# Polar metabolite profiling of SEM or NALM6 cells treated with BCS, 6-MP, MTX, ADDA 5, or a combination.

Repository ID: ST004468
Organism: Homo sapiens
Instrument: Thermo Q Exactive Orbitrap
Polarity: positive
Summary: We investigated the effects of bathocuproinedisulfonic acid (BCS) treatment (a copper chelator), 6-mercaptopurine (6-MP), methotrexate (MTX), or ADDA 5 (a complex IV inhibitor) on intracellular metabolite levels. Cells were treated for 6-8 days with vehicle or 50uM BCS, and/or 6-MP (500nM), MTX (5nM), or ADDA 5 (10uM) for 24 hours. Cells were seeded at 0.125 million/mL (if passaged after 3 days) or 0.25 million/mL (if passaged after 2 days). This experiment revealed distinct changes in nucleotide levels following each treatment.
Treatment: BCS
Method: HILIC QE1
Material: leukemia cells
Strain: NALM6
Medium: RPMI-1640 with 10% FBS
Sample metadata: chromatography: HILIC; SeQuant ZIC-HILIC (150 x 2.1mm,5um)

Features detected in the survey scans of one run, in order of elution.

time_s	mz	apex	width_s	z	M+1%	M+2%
546	255.064	4.4e5	13	-	-	-
546	347.108	1.4e5	27	-	-	-
546	103.039	1.2e5	24	-	-	-
546	630.069	9.8e4	11	-	-	-
546	95.060	9.4e4	53	-	-	-
547	615.153	2.8e5	16	-	-	-
547	324.058	2.2e5	13	-	-	-
547	360.113	1.5e5	27	-	-	-
549	303.082	7.9e5	24	-	-	-
549	340.087	7.4e5	19	-	-	-
549	259.092	4.0e5	22	-	-	-
549	305.097	3.6e5	29	-	-	-
549	301.066	2.1e5	18	-	-	-
549	289.066	1.8e5	19	-	-	-
549	129.066	1.5e5	69	-	-	-
549	344.058	1.5e5	19	-	-	-
549	361.124	1.5e5	26	-	-	-
549	407.129	1.2e5	11	-	-	-
549	169.060	1.2e5	10	-	-	-
549	290.240	1.1e5	39	-	-	-
549	227.066	1.1e5	16	-	-	-
549	452.103	1.1e5	16	-	-	-
549	274.055	9.9e4	8	-	-	-
549	294.129	9.8e4	13	-	-	-
549	375.103	9.2e4	10	-	-	-
551	410.073	1.7e5	21	-	-	-
551	166.050	1.4e5	58	-	-	-
552	277.139	8.9e5	14	-	-	-
552	462.054	2.2e5	18	-	-	-
552	425.053	2.0e5	16	-	-	-
552	433.039	1.4e5	19	-	-	-
552	215.055	1.3e5	16	-	-	-
552	283.078	1.1e5	77	-	-	-
552	259.056	9.7e4	13	-	-	-
552	207.061	9.6e4	16	-	-	-
554	418.082	1.3e5	19	-	-	-
556	178.050	2.9e5	81	-	-	-
556	226.070	9.7e4	27	-	-	-
556	190.107	9.1e4	26	-	-	-
556	174.127	9.1e4	16	-	-	-
557	329.061	9.1e5	11	1	12	-
557	174.039	7.7e5	21	-	-	-
557	233.026	5.7e5	13	-	-	-
557	304.066	4.6e5	29	-	-	-
557	242.065	4.5e5	32	-	-	-
557	114.055	4.4e5	69	-	-	-
557	146.044	4.2e5	45	-	-	-
557	235.092	3.8e5	22	-	-	-
557	177.065	3.6e5	29	-	-	-
557	234.060	3.5e5	13	-	-	-
557	351.043	3.5e5	11	-	-	-
557	184.066	3.5e5	13	-	-	-
557	254.087	3.5e5	14	-	-	-
557	173.055	3.4e5	19	-	-	-
557	386.119	3.3e5	19	-	-	-
557	113.023	3.0e5	21	-	-	-
557	154.050	2.7e5	101	-	-	-
557	415.119	2.5e5	13	-	-	-
557	181.060	2.4e5	19	-	-	-
557	215.066	2.4e5	18	-	-	-
557	420.098	2.3e5	19	-	-	-
557	451.119	2.3e5	27	-	-	-
557	323.108	2.3e5	32	-	-	-
557	345.055	2.1e5	14	-	-	-
557	365.069	2.1e5	24	-	-	-
557	240.050	2.1e5	18	-	-	-
557	449.090	1.9e5	19	-	-	-
557	433.108	1.8e5	26	-	-	-
557	252.071	1.7e5	24	-	-	-
557	361.087	1.7e5	23	-	-	-
557	187.071	1.6e5	34	-	-	-
557	85.028	1.4e5	34	-	-	-
557	141.018	1.4e5	27	-	-	-
557	272.076	1.4e5	27	-	-	-
557	146.980	1.4e5	60	-	-	-
557	219.056	1.3e5	71	-	-	-
557	424.108	1.3e5	44	-	-	-
557	316.065	1.3e5	34	-	-	-
557	406.097	1.3e5	27	-	-	-
557	148.066	1.3e5	6	-	-	-
557	381.113	1.3e5	36	-	-	-
557	378.103	1.3e5	37	-	-	-
557	152.070	1.3e5	81	-	-	-
557	144.029	1.3e5	29	-	-	-
557	307.113	1.2e5	13	-	-	-
557	165.066	1.2e5	87	-	-	-
557	148.054	1.2e5	32	-	-	-
557	151.086	1.2e5	79	-	-	-
557	350.156	1.2e5	61	-	-	-
557	427.086	1.2e5	18	-	-	-
557	381.170	1.1e5	21	-	-	-
557	179.081	1.1e5	55	-	-	-
557	380.118	1.0e5	23	-	-	-
557	72.081	9.4e4	16	-	-	-
557	137.065	8.8e4	22	-	-	-
559	294.081	8.6e5	34	-	-	-
559	128.034	8.5e5	61	-	-	-
559	384.077	8.2e5	16	-	-	-
559	390.064	7.9e5	26	-	-	-
559	251.087	7.8e5	6	-	-	-
559	177.087	7.8e5	21	-	-	-
559	354.102	7.5e5	18	-	-	-
559	158.044	7.5e5	14	-	-	-
559	260.076	7.2e5	34	-	-	-
559	365.082	7.1e5	21	-	-	-
559	285.071	6.8e5	10	-	-	-
559	428.083	6.6e5	18	-	-	-
559	276.071	6.6e5	29	-	-	-
559	206.066	6.4e5	13	-	-	-
559	368.082	6.3e5	29	-	-	-
559	265.102	6.3e5	39	-	-	-
559	324.092	6.1e5	27	-	-	-
559	366.066	6.1e5	16	-	-	-
559	371.036	5.9e5	13	-	-	-
559	197.092	5.6e5	44	-	-	-
559	168.029	5.5e5	13	-	-	-
559	171.112	5.5e5	42	-	-	-
559	203.066	5.4e5	18	-	-	-
559	446.093	5.2e5	18	-	-	-
559	221.076	4.9e5	43	-	-	-
559	264.071	4.8e5	45	-	-	-
559	248.076	4.8e5	26	-	-	-
559	208.045	4.7e5	24	-	-	-
559	319.076	4.7e5	48	-	-	-
559	224.076	4.5e5	21	-	-	-
559	113.107	4.3e5	36	-	-	-
559	164.055	4.3e5	18	-	-	-
559	149.071	4.1e5	108	-	-	-
559	367.098	4.1e5	61	-	-	-
559	238.092	4.1e5	21	-	-	-
559	236.076	4.0e5	34	-	-	-
559	448.119	3.7e5	19	-	-	-
559	385.060	3.5e5	8	-	-	-
559	192.086	3.5e5	13	-	-	-
559	351.102	3.5e5	35	-	-	-
559	757.088	3.5e5	8	-	-	-
559	268.102	3.2e5	48	-	-	-
559	190.070	3.1e5	45	-	-	-
559	273.071	3.1e5	16	-	-	-
559	215.102	3.1e5	34	-	-	-
559	233.084	3.0e5	24	-	-	-
559	365.118	2.9e5	21	-	-	-
559	289.102	2.9e5	8	-	-	-
559	184.082	2.9e5	21	-	-	-
559	358.097	2.9e5	32	-	-	-
559	312.114	2.8e5	42	-	-	-
559	233.076	2.8e5	26	-	-	-
559	290.086	2.8e5	23	-	-	-
559	186.039	2.6e5	14	-	-	-
559	127.050	2.6e5	50	-	-	-
559	306.082	2.5e5	44	-	-	-
559	318.080	2.5e5	35	-	-	-
559	336.092	2.4e5	32	-	-	-
559	160.060	2.4e5	26	-	-	-
559	334.076	2.3e5	44	-	-	-
559	403.118	2.2e5	29	-	-	-
559	217.082	2.0e5	27	-	-	-
559	216.050	1.9e5	22	-	-	-
559	262.103	1.9e5	14	-	-	-
559	305.050	1.9e5	32	-	-	-
559	142.026	1.8e5	24	-	-	-
559	333.093	1.8e5	35	-	-	-
559	300.070	1.7e5	10	-	-	-
559	166.097	1.7e5	61	-	-	-
559	335.108	1.7e5	27	-	-	-
559	697.100	1.7e5	6	-	-	-
559	267.083	1.6e5	42	-	-	-
559	171.040	1.6e5	27	-	-	-
559	426.124	1.6e5	26	-	-	-
559	182.044	1.6e5	26	-	-	-
559	287.087	1.5e5	42	-	-	-
559	356.129	1.5e5	16	-	-	-
559	532.114	1.5e5	11	-	-	-
559	408.113	1.5e5	24	-	-	-
559	289.055	1.5e5	32	-	-	-
559	208.081	1.5e5	29	-	-	-
559	189.050	1.4e5	29	-	-	-
559	387.103	1.4e5	32	-	-	-
559	449.104	1.4e5	90	-	-	-
559	423.124	1.4e5	59	-	-	-
559	284.097	1.4e5	37	-	-	-
559	451.049	1.4e5	21	-	-	-
559	390.102	1.4e5	31	-	-	-
559	239.138	1.3e5	40	-	-	-
559	163.071	1.3e5	18	-	-	-
559	194.117	1.3e5	82	-	-	-
559	353.107	1.3e5	34	-	-	-
559	431.093	1.3e5	31	-	-	-
559	362.156	1.3e5	50	-	-	-
559	329.145	1.3e5	27	-	-	-
559	124.039	1.3e5	37	-	-	-
559	286.055	1.2e5	34	-	-	-
559	143.045	1.2e5	63	-	-	-
559	255.008	1.2e5	27	-	-	-
559	377.118	1.2e5	47	-	-	-
559	189.087	1.2e5	32	-	-	-
559	312.092	1.2e5	19	-	-	-
559	249.071	1.2e5	11	-	-	-
559	364.087	1.2e5	19	-	-	-
559	352.320	1.2e5	61	-	-	-
559	363.103	1.1e5	18	-	-	-
559	209.076	1.1e5	23	-	-	-
559	231.061	1.1e5	11	-	-	-
559	169.977	1.0e5	19	-	-	-
559	356.167	1.0e5	32	-	-	-
559	317.097	9.9e4	13	-	-	-
559	396.113	9.8e4	31	-	-	-
559	270.060	9.5e4	21	-	-	-
560	225.039	1.8e5	29	-	-	-
560	170.044	1.4e5	84	-	-	-
562	124.082	8.1e5	23	-	-	-
562	85.039	7.2e5	23	-	-	-
562	101.071	6.8e5	47	-	-	-
562	124.093	5.0e5	11	-	-	-
562	224.055	2.4e5	32	-	-	-
562	140.082	2.0e5	89	-	-	-
562	166.108	1.8e5	14	-	-	-
562	243.049	1.3e5	21	-	-	-
562	135.080	1.3e5	34	-	-	-
564	213.048	4.5e5	14	-	-	-
564	236.124	4.3e5	18	-	-	-
564	363.054	2.6e5	18	-	-	-
564	350.119	1.7e5	19	-	-	-
564	277.066	1.5e5	19	-	-	-
564	317.061	1.4e5	19	-	-	-
564	211.071	1.3e5	61	-	-	-
564	152.016	1.2e5	124	-	-	-
564	360.092	1.1e5	34	-	-	-
564	113.034	1.0e5	6	-	-	-
564	290.240	8.4e4	99	-	-	-
565	314.074	8.6e5	16	-	-	-
565	337.087	8.3e5	39	-	-	-
565	231.011	8.0e5	13	-	-	-
565	288.071	4.6e5	18	-	-	-
565	442.085	2.3e5	13	-	-	-
565	355.097	2.2e5	19	-	-	-
565	226.055	2.0e5	16	-	-	-
565	444.078	1.6e5	16	-	-	-
565	253.008	1.6e5	13	-	-	-
565	607.101	1.4e5	16	-	-	-
565	391.067	1.1e5	26	-	-	-
565	237.163	9.9e4	68	-	-	-
565	450.018	8.0e4	8	-	-	-
567	209.003	1.6e5	23	-	-	-
567	426.068	7.9e4	10	-	-	-
568	154.061	7.3e4	23	-	-	-
568	223.092	6.9e4	29	-	-	-
570	339.103	8.2e5	34	1	14	-
570	111.091	7.4e5	40	-	-	-
570	244.045	5.4e5	15	-	-	-
570	531.157	5.1e5	28	-	-	-
570	141.040	3.4e5	16	-	-	-
570	186.062	3.3e5	16	-	-	-
570	102.128	2.2e5	81	-	-	-
570	159.157	1.9e5	123	-	-	-
570	246.060	1.5e5	84	-	-	-
570	97.028	1.5e5	19	-	-	-
570	184.083	1.4e5	27	-	-	-
570	324.058	1.3e5	11	-	-	-
570	218.077	1.3e5	16	-	-	-
570	251.185	9.5e4	121	-	-	-
570	276.195	7.0e4	16	-	-	-
572	371.129	3.2e5	31	-	-	-
572	357.055	1.9e5	13	-	-	-
572	492.008	1.8e5	18	-	-	-
572	314.050	1.4e5	34	-	-	-
572	201.050	1.3e5	34	-	-	-
572	403.098	1.2e5	44	-	-	-
572	481.129	1.1e5	23	-	-	-
572	144.138	1.0e5	68	-	-	-
572	145.049	9.7e4	8	-	-	-
572	248.087	9.5e4	19	-	-	-
572	105.110	9.3e4	19	-	-	-
572	239.148	9.3e4	34	-	-	-
572	392.118	8.7e4	10	-	-	-
573	283.018	2.3e5	15	-	-	-
573	124.097	9.1e4	15	-	-	-
575	243.026	2.6e5	15	-	-	-
575	137.082	8.8e4	62	-	-	-
576	364.098	3.6e5	23	-	-	-
576	386.095	2.9e5	19	-	-	-
576	461.358	2.2e5	31	-	-	-
576	178.122	2.1e5	61	-	-	-
576	332.108	1.9e5	18	-	-	-
576	280.066	1.8e5	31	-	-	-
576	169.097	1.2e5	97	-	-	-
576	258.071	1.2e5	13	-	-	-
576	356.167	1.1e5	44	-	-	-
576	428.384	1.1e5	29	-	-	-
576	410.373	1.0e5	31	-	-	-
576	548.228	9.5e4	31	-	-	-
576	262.056	8.9e4	8	-	-	-
576	282.132	8.3e4	70	-	-	-
576	354.227	8.3e4	29	-	-	-
576	170.081	7.8e4	28	-	-	-
576	420.113	7.3e4	15	-	-	-
578	136.112	8.5e4	101	-	-	-
578	172.141	6.7e4	32	-	-	-
578	100.039	6.2e4	8	-	-	-
580	290.268	8.1e4	10	-	-	-
580	169.060	8.0e4	89	-	-	-
581	139.123	7.2e5	209	1	8	-
581	295.077	2.6e5	15	-	-	-
581	210.039	5.2e4	13	-	-	-
583	338.071	1.9e5	71	-	-	-
583	595.202	1.8e5	13	-	-	-
583	292.066	1.4e5	47	-	-	-
583	447.066	1.3e5	8	-	-	-
583	378.169	7.8e4	96	-	-	-
583	302.098	7.5e4	15	-	-	-
583	160.096	6.7e4	10	-	-	-
583	197.103	5.1e4	16	-	-	-
585	430.108	3.4e5	15	-	-	-
585	385.027	2.6e5	11	-	-	-
585	230.027	2.5e5	36	-	-	-
585	383.119	1.9e5	10	-	-	-
585	444.379	1.8e5	53	-	-	-
585	394.097	1.5e5	31	-	-	-
585	289.066	1.5e5	21	-	-	-
585	360.055	1.4e5	23	-	-	-
585	230.113	1.2e5	32	-	-	-
585	532.160	1.2e5	28	-	-	-
585	279.082	1.1e5	26	-	-	-
585	110.071	1.1e5	19	-	-	-
585	391.036	1.0e5	11	-	-	-
585	313.029	1.0e5	19	-	-	-
585	250.055	9.4e4	15	-	-	-
585	412.097	9.2e4	21	-	-	-
585	326.107	9.2e4	28	-	-	-
585	229.081	8.9e4	50	-	-	-
585	150.127	8.2e4	23	-	-	-
585	150.997	6.6e4	16	-	-	-
585	106.050	6.4e4	26	-	-	-
585	159.149	5.7e4	19	-	-	-
586	489.084	6.5e5	16	-	-	-
586	518.256	4.3e5	32	-	-	-
586	273.037	4.0e5	18	-	-	-
586	484.129	3.8e5	19	-	-	-
586	329.061	3.4e5	18	-	-	-
586	435.219	2.5e5	31	-	-	-
586	310.076	2.3e5	53	-	-	-
586	206.113	1.4e5	19	-	-	-
586	370.167	1.2e5	37	-	-	-
586	722.509	1.2e5	98	-	-	-
586	389.130	1.0e5	13	-	-	-
586	307.077	1.0e5	34	-	-	-
586	358.124	1.0e5	52	-	-	-
586	376.134	9.8e4	36	-	-	-
586	276.082	9.7e4	10	-	-	-
586	478.062	8.8e4	8	-	-	-
586	222.060	8.5e4	34	-	-	-
586	412.389	7.4e4	29	-	-	-
586	307.113	7.3e4	15	-	-	-
586	270.148	6.8e4	13	-	-	-
586	392.129	6.4e4	8	-	-	-
586	274.103	5.5e4	24	-	-	-
586	346.076	5.2e4	16	-	-	-
588	315.081	7.0e4	11	-	-	-
591	323.080	9.6e4	18	-	-	-
591	205.060	6.8e4	39	-	-	-
591	503.230	6.5e4	29	-	-	-
591	363.103	6.4e4	23	-	-	-
591	150.026	5.5e4	101	-	-	-
593	598.000	3.6e5	24	1	35	-
593	362.069	3.2e5	16	-	-	-
593	377.082	2.6e5	41	-	-	-
593	346.088	2.3e5	31	-	-	-
593	318.092	2.2e5	29	-	-	-
593	438.220	1.9e5	37	-	-	-
593	228.050	1.6e5	24	-	-	-
593	490.088	1.4e5	15	1	46	-
593	467.101	1.3e5	16	-	-	-
593	199.144	7.9e4	112	-	-	-
593	342.043	7.0e4	15	-	-	-
593	420.318	6.9e4	85	-	-	-
593	485.132	6.7e4	16	-	-	-
593	229.199	6.3e4	85	-	-	-
593	141.029	6.2e4	11	-	-	-
593	445.177	5.1e4	15	-	-	-
594	529.141	1.2e5	15	-	-	-
596	124.083	6.5e5	19	-	-	-
596	124.124	2.1e5	13	-	-	-
596	124.096	2.1e5	10	-	-	-
596	190.050	1.7e5	135	-	-	-
596	131.085	8.2e4	73	-	-	-
596	290.268	6.2e4	99	-	-	-
596	482.996	4.7e4	8	-	-	-
598	124.082	6.9e5	26	-	-	-
598	124.051	1.6e5	15	-	-	-
598	170.117	5.8e4	86	-	-	-
598	227.066	5.5e4	10	-	-	-
599	313.066	8.7e5	15	1	12	-
599	346.124	7.2e5	19	1	17	-
599	261.071	6.5e5	18	1	13	-
599	391.098	6.3e5	19	1	12	-
599	389.080	5.4e5	13	-	-	-
599	349.087	4.8e5	19	-	-	-
599	229.045	4.0e5	11	-	-	-
599	331.077	3.9e5	18	1	17	-
599	252.992	2.5e5	49	-	-	-
